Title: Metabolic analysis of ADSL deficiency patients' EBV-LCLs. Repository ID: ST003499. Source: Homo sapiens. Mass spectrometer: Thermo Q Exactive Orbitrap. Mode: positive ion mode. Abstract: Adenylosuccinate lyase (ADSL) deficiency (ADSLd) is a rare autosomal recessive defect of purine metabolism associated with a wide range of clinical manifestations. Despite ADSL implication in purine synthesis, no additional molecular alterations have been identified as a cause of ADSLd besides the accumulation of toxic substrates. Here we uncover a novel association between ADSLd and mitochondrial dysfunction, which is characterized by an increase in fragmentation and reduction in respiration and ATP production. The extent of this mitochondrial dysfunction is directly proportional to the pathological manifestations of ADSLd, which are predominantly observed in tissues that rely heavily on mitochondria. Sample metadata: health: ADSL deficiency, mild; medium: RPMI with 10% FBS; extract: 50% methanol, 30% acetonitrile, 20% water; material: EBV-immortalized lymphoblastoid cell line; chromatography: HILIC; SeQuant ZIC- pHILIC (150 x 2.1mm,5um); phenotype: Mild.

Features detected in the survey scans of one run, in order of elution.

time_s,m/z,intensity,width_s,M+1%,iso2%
231,139.098,2.9e5,15,-,-
231,214.099,2.4e5,69,-,-
231,224.186,9.9e4,37,-,-
231,107.060,9.5e4,46,-,-
231,212.064,9.4e4,18,-,-
231,305.186,9.4e4,12,-,-
233,193.095,3.1e5,42,-,-
233,155.118,7.5e4,75,-,-
234,216.066,6.6e5,54,-,-
234,627.086,1.0e5,15,-,-
234,536.125,8.8e4,24,-,-
234,214.107,7.7e4,10,-,-
235,114.091,9.3e5,12,-,-
235,325.038,5.6e5,29,-,-
235,303.056,3.2e5,25,-,-
235,200.054,1.7e5,12,-,-
235,263.061,1.1e5,27,-,-
235,409.020,9.2e4,10,-,-
236,174.014,4.3e5,30,-,-
236,184.061,2.1e5,29,-,-
236,84.044,1.7e5,39,-,-
236,240.109,1.4e5,24,-,-
236,302.147,1.0e5,51,-,-
236,182.118,9.9e4,16,-,-
236,175.002,9.4e4,12,-,-
236,210.112,9.2e4,24,-,-
236,262.124,9.0e4,39,-,-
236,268.154,8.9e4,45,-,-
236,259.092,8.9e4,11,-,-
236,128.082,8.3e4,14,-,-
236,142.117,7.8e4,26,-,-
238,187.108,5.8e5,39,-,-
239,212.106,1.9e5,88,-,-
239,202.071,1.8e5,30,-,-
239,215.040,1.7e5,31,-,-
239,201.087,1.3e5,32,-,-
240,201.124,2.9e5,35,-,-
240,212.127,1.4e5,6,-,-
240,279.978,1.4e5,36,-,-
240,149.100,8.8e4,46,-,-
